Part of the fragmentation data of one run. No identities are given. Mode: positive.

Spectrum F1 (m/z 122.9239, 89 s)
50.014 | 1000
50.040 | 34
55.935 | 764

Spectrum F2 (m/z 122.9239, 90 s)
41.037 | 484
43.016 | 1000
81.937 | 667

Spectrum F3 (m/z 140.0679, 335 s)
93.057 | 1000

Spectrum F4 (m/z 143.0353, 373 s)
60.986 | 1000
67.018 | 38
68.978 | 113
95.014 | 116

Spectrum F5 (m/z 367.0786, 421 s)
143.085 | 390
192.118 | 158
289.098 | 1000
289.161 | 34

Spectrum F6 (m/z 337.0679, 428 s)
325.035 | 225
337.066 | 1000

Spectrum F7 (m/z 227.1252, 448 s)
61.985 | 203
74.241 | 178
117.546 | 200
164.220 | 132
227.125 | 1000

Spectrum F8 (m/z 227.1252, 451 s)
55.054 | 236
227.125 | 1000

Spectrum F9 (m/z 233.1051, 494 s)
75.026 | 94
117.069 | 128
118.088 | 20
233.105 | 1000

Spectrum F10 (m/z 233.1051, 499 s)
75.275 | 181
75.285 | 41
99.062 | 1000
107.060 | 196
233.105 | 305

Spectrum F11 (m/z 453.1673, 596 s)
62.982 | 626
185.078 | 756
339.792 | 1000
339.831 | 68

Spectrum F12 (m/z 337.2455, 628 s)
182.081 | 1000
196.112 | 876
197.117 | 43

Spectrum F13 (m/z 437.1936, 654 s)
88.021 | 1000
303.117 | 832

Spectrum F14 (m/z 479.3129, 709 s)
135.078 | 605
420.833 | 481
460.153 | 53
479.317 | 1000

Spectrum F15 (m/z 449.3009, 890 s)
187.226 | 409
381.116 | 222
402.340 | 23
446.673 | 56
449.301 | 1000

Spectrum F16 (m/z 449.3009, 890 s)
90.975 | 167
186.223 | 1000
265.789 | 25

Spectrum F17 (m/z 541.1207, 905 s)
118.971 | 1000
119.011 | 32
521.419 | 307
541.123 | 723

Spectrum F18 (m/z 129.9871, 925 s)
41.526 | 21
59.060 | 1000
71.048 | 714
121.533 | 189

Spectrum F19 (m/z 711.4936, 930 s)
42.033 | 36
59.060 | 565
707.770 | 16
711.494 | 1000

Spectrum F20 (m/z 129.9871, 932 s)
59.060 | 139
85.997 | 1000
86.034 | 44

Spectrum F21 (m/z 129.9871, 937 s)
57.070 | 521
59.059 | 521
85.997 | 1000
86.042 | 33

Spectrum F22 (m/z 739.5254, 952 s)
59.060 | 236
304.972 | 80
535.872 | 6
739.528 | 1000

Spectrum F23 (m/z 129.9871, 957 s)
44.048 | 832
57.069 | 1000
85.996 | 714

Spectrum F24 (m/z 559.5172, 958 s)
101.069 | 145
101.083 | 37
240.020 | 106
557.085 | 70
559.516 | 1000

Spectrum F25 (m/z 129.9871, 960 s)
59.059 | 1000
59.096 | 47

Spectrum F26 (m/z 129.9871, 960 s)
42.032 | 1000
42.460 | 636

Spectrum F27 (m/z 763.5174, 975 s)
59.060 | 442
60.044 | 114
101.071 | 1000
101.123 | 25

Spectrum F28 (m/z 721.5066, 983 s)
59.060 | 231
260.733 | 31
718.260 | 14
721.507 | 1000

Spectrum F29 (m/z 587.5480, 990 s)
56.035 | 18
339.122 | 50
584.884 | 61
587.546 | 1000

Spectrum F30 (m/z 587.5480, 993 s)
196.467 | 38
587.547 | 1000

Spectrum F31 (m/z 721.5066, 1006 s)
59.060 | 652
721.509 | 1000

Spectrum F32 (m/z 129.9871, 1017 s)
59.058 | 129
74.096 | 1000
85.996 | 538

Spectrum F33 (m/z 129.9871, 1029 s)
43.036 | 246
57.070 | 1000
57.099 | 53

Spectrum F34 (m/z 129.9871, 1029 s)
55.055 | 1000
55.089 | 51

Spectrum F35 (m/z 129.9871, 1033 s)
60.057 | 1000
85.998 | 622

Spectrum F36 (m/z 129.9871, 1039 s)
60.043 | 308
73.967 | 189
85.997 | 1000
86.035 | 41

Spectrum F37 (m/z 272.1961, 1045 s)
88.074 | 163
185.129 | 272
185.157 | 23
272.196 | 1000

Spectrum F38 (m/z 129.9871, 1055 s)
43.016 | 729
43.053 | 1000
43.089 | 42

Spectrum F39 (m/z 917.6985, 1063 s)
83.031 | 631
120.097 | 1000
260.270 | 509

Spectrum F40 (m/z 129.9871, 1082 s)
42.469 | 157
46.028 | 1000
46.041 | 166
74.721 | 34

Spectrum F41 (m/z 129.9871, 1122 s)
43.017 | 1000
43.050 | 36
43.169 | 145
105.177 | 129

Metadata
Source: Aspergillus section Flavi
MS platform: Agilent Quadrupole Time-of-Flight LC/MS
Sample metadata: extract: isopropanol:ethyl acetate (1:3) with 1% formic acid; material: agar culture plugs; time: 7 days; medium: Czapek yeast agar (CYA)
Title: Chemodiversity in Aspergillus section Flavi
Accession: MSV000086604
